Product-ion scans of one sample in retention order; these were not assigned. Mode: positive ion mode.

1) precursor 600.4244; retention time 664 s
# MZ  rel. int.
135.0815  441
136.0749  291
177.0844  446
186.0845  398
193.1236  209
337.2344  587
378.1852  218
411.2965  194
488.2970  315
490.3127  184
491.3235  194
519.3533  373
560.8531  330
583.4308  209
597.5975  276
598.8985  184
600.4188  999

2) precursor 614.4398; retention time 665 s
# MZ  rel. int.
149.0680  32
186.0191  32
221.0778  28
239.0582  25
257.0768  28
334.1328  19
372.1806  20
390.1871  86
391.1902  23
446.2473  33
502.3143  168
503.3187  74
507.2953  20
558.3973  26
612.3507  29
612.5427  32
612.5885  31
614.4366  999

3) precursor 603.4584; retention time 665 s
# MZ  rel. int.
177.0845  42
203.1118  59
225.0780  89
242.7654  66
326.3592  52
333.1662  37
378.1919  37
464.3053  41
467.8917  52
490.3040  49
491.3185  42
493.2737  35
519.3633  46
545.3904  35
600.4704  38
601.4440  92
601.5576  59
603.4583  999

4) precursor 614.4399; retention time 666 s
# MZ  rel. int.
153.1381  11
316.1169  11
334.1289  13
338.1068  17
372.1740  27
390.1880  134
390.2842  11
391.1877  44
446.2487  55
447.2495  18
502.3130  261
503.3145  77
504.3188  24
549.8239  11
558.3748  14
560.3853  11
612.5912  17
614.4381  999

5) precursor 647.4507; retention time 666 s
# MZ  rel. int.
253.0681  15
311.0759  15
337.1035  47
406.1923  21
423.1971  90
423.2527  16
424.2018  43
473.4825  19
517.2988  17
518.3085  19
535.3221  237
536.3262  51
537.3242  24
547.1038  19
589.4523  21
645.4317  26
645.4815  28
647.4503  999

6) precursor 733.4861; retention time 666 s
# MZ  rel. int.
152.0547  64
184.0711  204
208.1105  58
279.0846  92
280.0916  55
449.2126  95
450.2211  72
509.2398  86
561.3370  125
621.3591  85
622.3588  61
670.4285  87
673.4651  157
674.4672  64
730.5194  87
730.5805  116
731.5186  125
733.4864  999

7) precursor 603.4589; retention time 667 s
# MZ  rel. int.
140.0800  74
225.0775  112
291.1950  151
337.1004  58
490.3098  50
600.4221  80
600.5290  56
601.4632  169
601.5479  52
603.4575  999

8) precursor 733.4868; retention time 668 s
# MZ  rel. int.
184.0748  121
207.0991  87
417.2981  91
440.9143  80
449.2084  159
491.2199  85
561.3411  225
562.3398  86
577.9022  68
603.3325  93
621.3580  80
638.5004  69
673.4680  143
674.4646  92
729.5090  96
730.5186  123
731.5244  97
733.4850  999

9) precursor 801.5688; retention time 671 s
# MZ  rel. int.
98.1075  75
184.0753  193
186.0764  75
291.0802  56
293.1689  64
306.2089  81
311.1166  77
325.2756  111
351.1024  62
523.3632  66
587.3935  77
618.5476  77
689.4088  115
746.4816  77
799.4780  98
799.5327  131
799.7666  64
801.5715  999

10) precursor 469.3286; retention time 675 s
# MZ  rel. int.
353.2668  75
466.2182  68
466.8615  66
467.3066  49
467.3718  97
469.3289  999

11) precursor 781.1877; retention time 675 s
# MZ  rel. int.
168.0794  83
184.0735  186
281.0512  60
288.0110  69
299.0648  94
333.1656  138
337.1065  331
338.1127  72
355.0699  219
360.0242  68
373.1023  69
505.1069  64
778.2249  83
778.5854  91
778.6620  86
779.5847  84
779.6246  74
781.1877  999

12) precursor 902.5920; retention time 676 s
# MZ  rel. int.
303.1255  141
304.1251  110
314.1757  128
332.1822  111
349.1293  277
367.1407  144
377.1976  111
388.1714  177
406.1907  129
782.5517  124
783.5618  104
786.5200  104
841.5817  104
842.5643  151
846.5403  111
899.5990  205
900.5867  136
902.5969  999

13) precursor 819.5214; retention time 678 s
# MZ  rel. int.
184.0734  237
185.0750  91
231.1064  116
259.0982  147
265.1064  94
305.1060  228
323.1148  353
324.1201  120
379.1745  181
647.3763  139
703.4312  98
707.3904  117
759.5046  205
760.5020  109
761.5122  124
816.5629  379
817.5541  167
819.5236  999

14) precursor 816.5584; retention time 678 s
# MZ  rel. int.
184.0732  289
259.0960  230
265.1044  171
280.9409  158
305.1046  214
306.1186  210
323.1117  600
324.1118  379
445.2675  180
648.3834  165
754.5377  212
757.5428  198
759.5111  313
760.4980  255
761.5202  275
813.5553  498
814.5534  383
816.5626  999

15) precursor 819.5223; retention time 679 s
# MZ  rel. int.
184.0723  202
231.1023  186
237.1160  145
249.1117  115
259.0931  205
260.0993  112
265.1111  134
277.1086  209
283.1198  110
287.0892  184
305.1017  323
323.1135  644
756.5310  132
759.4996  218
760.5076  209
816.5564  362
817.5604  311
819.5228  999

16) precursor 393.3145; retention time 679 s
# MZ  rel. int.
149.0230  158
150.0238  52
170.1135  81
211.1201  78
213.1288  74
253.1607  88
254.1540  100
267.1841  57
268.1870  399
309.2652  72
391.2022  80
391.2813  130
393.3140  999

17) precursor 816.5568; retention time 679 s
# MZ  rel. int.
184.0733  150
215.1077  107
241.0879  97
259.0967  93
277.1086  213
295.1193  99
305.1042  179
323.1143  393
379.1800  114
647.3759  237
648.3868  125
704.4433  132
708.3892  106
759.4961  290
760.5026  174
813.5510  150
814.5557  251
816.5573  999

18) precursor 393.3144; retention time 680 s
# MZ  rel. int.
149.0208  137
167.0334  53
209.1294  98
216.1459  69
224.1572  104
226.1775  76
251.1752  57
253.1565  140
254.1532  63
268.1839  186
269.1816  111
279.1469  100
322.2512  56
391.1459  63
391.1819  80
391.2498  68
391.3558  52
393.3159  999

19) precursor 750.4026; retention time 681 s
# MZ  rel. int.
255.1727  49
257.2272  46
263.3252  47
371.1902  40
655.3168  65
695.3480  50
709.3794  999
710.3849  488
710.4744  39
711.3787  449
711.6525  42
712.3876  280
713.3759  66
736.5693  35
747.5118  103
747.6284  38
748.5152  74
750.4092  51

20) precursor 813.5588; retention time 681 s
# MZ  rel. int.
260.1559  317
272.1667  441
277.1059  366
288.1617  290
293.1736  392
305.0969  460
323.1085  580
334.1627  298
359.1491  275
362.1554  392
391.2802  268
400.2510  294
644.4133  336
700.4701  298
756.5457  554
757.5432  471
810.5603  271
813.5562  999

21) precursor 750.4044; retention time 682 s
# MZ  rel. int.
209.1569  49
241.2098  49
358.1696  33
365.1181  40
613.5621  33
693.3442  46
695.3431  32
697.3452  33
709.3801  999
710.3856  334
711.3798  493
712.3797  292
713.3917  91
727.2714  43
746.5219  48
747.5150  58
747.5787  53
747.6669  60

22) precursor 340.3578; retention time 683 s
# MZ  rel. int.
102.0931  35
125.0977  20
144.1359  28
241.1324  17
256.2652  22
285.3003  17
312.3335  27
337.0974  21
338.1078  150
338.1968  37
338.2989  37
338.3407  58
340.3586  999

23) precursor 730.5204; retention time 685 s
# MZ  rel. int.
189.0922  235
207.1037  296
217.0875  156
235.0947  178
251.0924  351
261.0754  234
279.0868  905
297.1004  186
353.1583  280
449.2122  250
539.3549  167
561.3395  520
617.3939  176
618.4042  205
621.3588  284
673.4647  816
728.5126  263
730.5228  999

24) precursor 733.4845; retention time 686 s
# MZ  rel. int.
207.1029  50
233.0830  45
261.0762  62
279.0876  266
280.0909  57
297.0962  68
353.1609  39
561.3392  151
562.3414  52
617.4031  39
618.3970  38
621.3604  66
622.3640  40
673.4635  230
674.4679  98
730.5228  92
731.5232  56
733.4853  999

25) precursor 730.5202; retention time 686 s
# MZ  rel. int.
189.0919  142
207.1016  233
217.0866  120
233.0818  170
235.0972  239
261.0739  290
279.0862  999
297.0986  220
353.1583  98
449.2167  144
561.3413  313
617.4033  157
618.3963  186
621.3568  264
673.4625  480
674.4749  271
728.5151  162
730.5224  672

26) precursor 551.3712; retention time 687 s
# MZ  rel. int.
313.1810  999
314.1863  725
381.3069  242
501.8185  180
513.3902  278
548.3975  164
549.3748  246
551.3705  876

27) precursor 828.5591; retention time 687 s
# MZ  rel. int.
185.0850  93
286.1517  83
288.1563  99
306.1731  144
328.1514  98
334.1690  88
356.1469  113
374.1591  153
553.3827  81
656.4028  89
658.4296  98
716.4395  93
768.5460  230
769.5332  111
770.5573  169
771.5635  95
825.5930  130
828.5578  999

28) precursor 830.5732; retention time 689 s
# MZ  rel. int.
249.1188  80
260.1677  61
277.1083  77
284.1649  84
288.1593  67
306.1657  92
313.1829  53
334.1693  178
335.1634  54
374.1595  67
656.4083  96
658.4304  77
716.4365  76
768.5333  130
769.5377  67
770.5567  112
828.5593  776
830.5743  999

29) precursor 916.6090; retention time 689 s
# MZ  rel. int.
321.1376  122
332.1832  121
333.1955  74
360.1793  164
361.1879  71
378.1932  103
400.1818  94
744.4593  91
797.5701  72
854.5545  93
854.5963  73
856.5930  134
857.5940  73
912.6370  88
913.6573  64
914.5970  716
914.6879  65
916.6127  999

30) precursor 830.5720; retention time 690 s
# MZ  rel. int.
277.1087  143
278.1088  76
288.1649  95
295.1186  246
306.1727  88
316.1532  69
334.1644  175
335.1695  74
374.1598  84
400.2469  71
656.4188  79
658.4132  93
768.5414  122
769.5458  109
770.5525  170
771.5475  119
828.5605  856
830.5731  999

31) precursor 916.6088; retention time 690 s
# MZ  rel. int.
205.1471  89
296.1594  66
314.1767  100
321.1378  103
342.1741  64
354.1684  70
377.1759  69
378.1923  138
379.2010  64
400.1690  94
442.2287  69
744.4626  67
855.6181  81
856.5956  103
857.5925  107
913.6388  98
914.5997  413
916.6091  999

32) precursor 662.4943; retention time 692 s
# MZ  rel. int.
193.1253  69
206.0385  63
225.0338  109
278.2841  98
336.1788  73
337.1671  88
420.3128  123
437.3237  69
438.2452  93
439.2473  91
466.3097  100
550.3749  167
551.3710  204
553.3902  132
659.4791  111
660.4833  73
660.5643  76
662.4985  999

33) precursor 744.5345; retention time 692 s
# MZ  rel. int.
251.0872  165
251.1103  87
308.1499  101
309.1354  61
416.2745  73
460.2770  151
520.2884  73
575.3687  89
630.3947  69
632.4147  75
633.4181  183
684.5135  154
686.5082  61
707.3754  83
742.4549  64
742.5290  313
742.6311  61
744.5423  999

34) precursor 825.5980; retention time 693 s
# MZ  rel. int.
270.1510  465
284.1672  383
302.1761  616
304.1588  365
332.1470  666
334.1671  999
350.1572  442
374.1559  661
478.3294  410
598.3942  379
656.4164  470
716.4274  666
718.4454  374
768.5318  739
770.5516  643
771.5507  474
823.5775  552
825.6005  981

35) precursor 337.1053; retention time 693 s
# MZ  rel. int.
178.1307  75
224.1269  101
241.1579  88
256.2711  53
293.1840  81
320.3034  41
326.3211  61
335.3229  38
337.1052  999

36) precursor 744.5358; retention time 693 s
# MZ  rel. int.
116.1058  63
122.0936  121
177.0865  62
251.0953  131
288.1339  81
308.1485  102
309.1506  69
409.8464  62
459.2482  62
520.2872  129
572.3866  73
630.4006  136
631.3960  172
632.4189  142
633.4210  91
686.5327  68
742.5247  504
744.5391  999

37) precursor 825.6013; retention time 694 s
# MZ  rel. int.
288.1609  376
306.1712  556
310.1500  213
316.1565  437
328.1542  304
332.1481  241
333.1481  213
334.1675  999
352.1768  725
546.2927  230
656.4187  354
658.4290  307
718.4573  338
768.5439  340
769.5406  280
770.5553  719
823.6033  213
825.5930  260

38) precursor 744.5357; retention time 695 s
# MZ  rel. int.
177.0912  101
187.0747  109
205.0862  146
223.1017  109
233.0805  208
251.0922  999
252.0950  101
269.1035  199
460.2724  86
463.2336  133
575.3538  163
630.3986  316
632.4071  202
633.4108  114
635.3772  181
687.4781  155
742.5229  847
744.5387  699

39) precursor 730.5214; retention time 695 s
# MZ  rel. int.
215.0887  73
233.0850  68
247.8304  83
279.0887  117
294.1300  362
391.2820  246
417.3048  111
468.3868  70
477.3186  341
478.3348  146
561.3290  162
617.3832  69
726.5626  84
727.5047  196
728.0029  114
728.5017  163
728.5400  135
730.5214  999

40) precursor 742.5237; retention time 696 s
# MZ  rel. int.
205.0852  326
223.0998  269
233.0835  130
251.0921  999
262.1447  130
269.1034  191
308.1466  195
460.2684  104
463.2269  111
553.3829  99
572.3932  93
575.3534  320
630.3984  206
633.4210  113
635.3749  172
684.5145  104
687.4813  360
742.5223  981

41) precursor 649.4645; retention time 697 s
# MZ  rel. int.
167.0712  52
177.0559  30
195.0669  94
213.0778  290
305.1743  42
365.1903  33
423.2049  73
425.2157  33
477.3206  112
478.3247  44
535.3250  171
536.3278  55
537.3390  130
538.3431  40
589.4432  127
590.4491  50
647.4520  392
649.4661  999

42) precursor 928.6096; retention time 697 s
# MZ  rel. int.
298.1696  81
326.1786  70
328.2064  56
344.1877  162
354.1661  115
372.1833  136
390.1934  175
391.1985  56
488.3441  58
520.3095  56
696.4519  78
756.4736  116
868.5950  104
869.5904  68
925.6481  76
926.6397  56
926.6870  86
928.6148  999

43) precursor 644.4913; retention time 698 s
# MZ  rel. int.
193.0513  186
194.0498  171
195.0663  205
213.0794  999
214.0756  152
279.1635  258
305.1751  177
363.1875  226
391.2811  743
423.2034  487
424.2128  156
477.3206  263
535.3258  878
536.3276  239
587.4326  158
589.4449  205
641.4510  233
644.4858  591

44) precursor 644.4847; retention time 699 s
# MZ  rel. int.
165.0549  286
193.0493  597
211.0607  854
212.0618  208
213.0755  304
214.0755  328
309.2904  208
363.1759  466
383.2025  208
423.2004  999
475.3012  290
479.2599  236
535.3271  925
536.3357  455
587.4256  339
588.4332  406
641.3375  226
644.4935  230

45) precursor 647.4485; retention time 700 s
# MZ  rel. int.
193.0513  39
194.1275  46
207.1324  54
211.0609  133
212.0703  40
213.0767  39
303.1588  50
363.1808  119
405.1888  53
423.2049  61
475.3071  61
476.3024  47
535.3277  148
536.3268  91
537.3291  41
587.4252  76
588.4294  43
647.4524  999

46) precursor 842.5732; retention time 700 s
# MZ  rel. int.
282.1487  68
300.1577  221
318.1689  123
328.1638  65
346.1664  146
347.1673  76
349.1975  85
364.1747  119
365.1749  79
558.2913  66
670.4258  168
671.4398  66
730.4637  81
782.5547  184
783.5612  102
838.5430  72
840.6100  63
842.5767  999

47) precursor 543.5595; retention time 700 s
# MZ  rel. int.
138.0896  72
246.2091  74
291.2822  86
305.2978  103
319.3069  49
320.3196  59
348.3390  63
383.3226  75
492.1269  70
541.4165  64
543.5619  999

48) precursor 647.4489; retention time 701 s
# MZ  rel. int.
165.0567  40
183.0650  38
207.1345  43
211.0608  210
213.0772  39
337.1100  71
363.1826  68
364.1719  47
423.1983  79
474.2950  45
475.3031  120
476.3048  71
535.3240  173
536.3276  65
587.4260  77
588.4365  49
645.4818  50
647.4520  999

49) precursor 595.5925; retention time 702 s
# MZ  rel. int.
163.1367  47
312.2930  36
330.3036  26
331.3132  36
344.3305  52
345.3335  31
359.3442  50
444.7502  39
469.4536  30
483.4544  30
593.3988  34
595.5931  999

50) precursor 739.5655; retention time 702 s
# MZ  rel. int.
207.1374  281
244.1378  292
251.0946  621
262.1439  522
280.1556  459
308.1538  947
438.2813  285
460.2728  411
518.2696  433
570.3719  381
572.3998  492
575.4263  684
576.4340  348
630.3954  729
632.4116  584
684.5242  718
737.5054  440
739.5637  999

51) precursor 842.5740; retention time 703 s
# MZ  rel. int.
254.1557  28
272.1669  38
282.1508  37
300.1601  113
318.1726  85
328.1568  83
329.1624  30
346.1667  251
347.1690  62
364.1757  57
610.4143  41
670.4295  50
671.4314  38
722.5399  32
730.4522  39
782.5560  102
783.5579  101
842.5762  999

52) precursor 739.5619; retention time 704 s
# MZ  rel. int.
234.1422  388
251.0965  852
276.1217  455
290.1365  489
306.1314  405
308.1485  999
381.2250  426
460.2654  358
550.4050  329
570.3842  337
572.3918  358
575.4271  658
576.4237  341
576.4561  405
632.4063  493
684.5164  915
737.5007  548
739.5579  704

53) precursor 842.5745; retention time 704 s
# MZ  rel. int.
272.1633  21
300.1601  73
318.1711  61
319.1720  24
328.1589  41
346.1659  228
347.1659  44
364.1752  51
558.2980  26
610.4098  31
670.4299  53
671.4383  40
722.5369  29
730.4499  56
782.5545  80
783.5634  54
784.5630  25
842.5756  999

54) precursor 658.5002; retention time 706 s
# MZ  rel. int.
161.0608  98
179.0721  148
189.0556  74
197.0823  83
207.0669  260
225.0777  999
226.0804  89
377.1956  162
437.2168  134
489.3207  332
490.3245  87
546.3777  82
549.3419  295
550.3441  84
601.4456  253
602.4520  89
656.4862  98
658.5026  341

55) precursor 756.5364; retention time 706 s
# MZ  rel. int.
122.0957  57
184.0732  57
219.1381  63
246.1456  59
256.1324  67
274.1435  81
302.1423  62
317.1751  83
320.1502  171
321.1524  119
472.2695  71
584.3912  182
585.4009  52
644.4062  155
645.4170  53
696.5165  95
753.5702  101
756.5368  999

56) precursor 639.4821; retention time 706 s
# MZ  rel. int.
133.0668  152
151.0757  82
161.0579  148
179.0727  292
189.0533  145
197.0819  84
207.0636  150
225.0776  999
226.0818  139
243.0844  273
264.1220  80
265.1311  80
337.2076  128
355.2141  253
356.2138  96
467.3390  217
468.3433  97
509.3527  92

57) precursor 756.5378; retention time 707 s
# MZ  rel. int.
165.0542  28
229.1226  26
246.1508  34
256.1352  105
274.1443  93
292.1564  45
302.1414  77
317.1740  43
320.1502  330
321.1529  68
472.2678  39
584.3926  139
585.3958  67
644.4132  95
645.4168  34
696.5157  107
697.5197  61
756.5395  999

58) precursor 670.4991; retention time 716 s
# MZ  rel. int.
177.0875  55
193.1220  46
334.1213  56
337.2347  24
409.2954  28
428.2435  49
446.2475  152
447.2592  57
558.3725  273
559.3804  110
560.3826  25
670.4993  999

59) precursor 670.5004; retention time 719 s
# MZ  rel. int.
205.1408  13
239.0888  10
295.1333  16
316.1145  25
334.1253  29
412.1715  13
428.2378  20
429.2490  11
430.2354  9
446.2495  155
447.2549  43
558.3763  260
558.4639  11
559.3785  72
560.3779  19
561.3833  9
667.6165  14
670.5014  999

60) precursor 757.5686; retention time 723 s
# MZ  rel. int.
214.8669  48
223.0641  62
281.0512  103
371.0992  61
403.2576  61
431.2513  85
432.2285  85
515.3818  121
516.3907  57
517.3818  54
543.3786  59
544.3749  51
578.0224  43
645.4423  173
646.4564  52
691.4987  81
755.5694  53
757.5684  999

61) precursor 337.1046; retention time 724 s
# MZ  rel. int.
67.9578  54
334.3435  33
335.1757  34
335.2155  72
337.1053  999

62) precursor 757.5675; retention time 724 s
# MZ  rel. int.
225.0457  92
281.0523  75
299.0582  65
353.2456  50
371.1098  65
431.2571  142
432.2372  70
471.3260  62
498.3841  73
515.3798  185
516.3826  69
543.3748  59
544.3751  52
645.4487  117
691.5211  78
692.5231  48
754.1617  51
757.5712  999

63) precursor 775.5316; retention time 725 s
# MZ  rel. int.
168.0843  74
184.0796  85
195.0227  52
207.1338  80
267.0836  111
268.2543  45
283.0780  49
285.0949  89
335.2104  64
605.4224  47
614.5710  96
663.4083  96
664.4097  153
665.4142  158
715.5356  41
738.1800  54
773.5431  146
775.5325  999

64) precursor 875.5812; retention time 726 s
# MZ  rel. int.
277.1024  103
287.0965  293
305.1032  190
323.1103  299
362.1697  160
420.1959  89
421.2122  87
433.2468  85
760.4989  153
812.5971  122
815.5659  117
816.5610  124
858.8022  87
871.6003  259
871.6441  88
872.6207  999
873.6248  385
875.5859  820

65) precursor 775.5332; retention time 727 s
# MZ  rel. int.
168.0763  68
193.0870  83
221.0803  65
239.0924  56
267.0850  271
283.0828  62
285.0982  156
336.2239  55
493.2812  66
551.2823  80
605.4052  59
663.4053  208
664.4100  100
717.5228  92
719.4669  68
772.5660  57
773.6114  61
775.5323  999

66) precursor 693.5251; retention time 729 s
# MZ  rel. int.
125.0868  81
311.3022  57
411.2799  165
690.5848  66
691.4445  68
691.5164  68
691.5628  67
691.7007  54
693.5279  999

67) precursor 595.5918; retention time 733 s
# MZ  rel. int.
135.1006  20
247.2057  18
310.3210  18
330.3157  25
341.1991  18
344.3177  23
345.3239  49
346.3275  16
358.3332  26
359.3439  36
361.3531  17
373.3712  17
455.4388  12
469.4576  12
552.5396  13
585.4798  19
593.4129  20
595.5936  999

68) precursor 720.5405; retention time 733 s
# MZ  rel. int.
184.0724  95
260.1294  154
278.1413  65
324.1482  161
325.1463  71
384.1650  85
390.2666  88
410.3141  68
436.2751  106
452.3011  90
496.2942  289
497.2982  99
548.3975  88
549.3849  74
564.4182  68
608.4115  194
609.4286  70
720.5400  999

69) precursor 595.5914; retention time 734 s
# MZ  rel. int.
147.0947  16
233.2062  22
330.2975  16
331.3224  20
332.3273  14
344.3113  16
345.3338  43
356.1553  22
358.3413  14
370.3430  14
387.3682  15
512.5164  26
525.5042  15
539.5308  23
593.5009  16
593.5601  24
595.5928  999

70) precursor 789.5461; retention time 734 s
# MZ  rel. int.
184.0654  35
235.0984  51
279.0851  30
380.1815  45
506.2610  55
565.2915  42
567.3594  35
617.4028  45
675.4500  43
677.4203  158
678.4373  43
730.5269  36
731.5360  38
785.5547  93
786.5219  60
786.5826  103
787.5881  192
789.5473  999

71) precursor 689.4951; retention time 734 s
# MZ  rel. int.
253.1098  58
391.1561  76
403.2500  50
465.2477  162
466.2498  81
577.3681  276
578.3668  161
686.4349  151
687.4057  49
687.4470  52
687.5099  304
687.6287  82
689.4966  999

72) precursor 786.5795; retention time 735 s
# MZ  rel. int.
235.0971  282
279.0836  578
297.0898  233
436.2630  254
505.2820  185
544.3208  226
562.3325  275
563.3339  164
576.3739  174
609.4156  254
617.3934  296
672.4332  230
674.4579  400
675.4694  268
677.4228  442
678.4560  351
784.5716  581
786.5851  999

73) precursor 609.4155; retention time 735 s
# MZ  rel. int.
142.9406  16
267.0983  15
285.0161  10
369.2050  22
370.2215  11
441.2275  37
606.4287  17
607.3658  19
607.4418  26
609.4153  999

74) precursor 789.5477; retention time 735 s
# MZ  rel. int.
221.2574  54
279.0850  201
466.2697  56
506.2935  46
549.4022  118
565.2993  58
617.3964  60
621.3687  46
674.4641  67
675.4643  80
677.4213  223
678.4276  111
679.4465  60
729.5188  72
730.5209  60
786.5828  226
787.5881  187
789.5483  999

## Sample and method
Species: Tunicata
Acquired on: Bruker Maxis qTOF
Study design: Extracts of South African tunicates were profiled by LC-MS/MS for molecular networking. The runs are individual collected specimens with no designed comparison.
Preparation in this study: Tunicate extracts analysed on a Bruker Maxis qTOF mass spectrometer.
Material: tunicate extract
Method: Bruker Maxis qTOF
Setting: South Africa marine collection
Study: South African Tunicate Collection
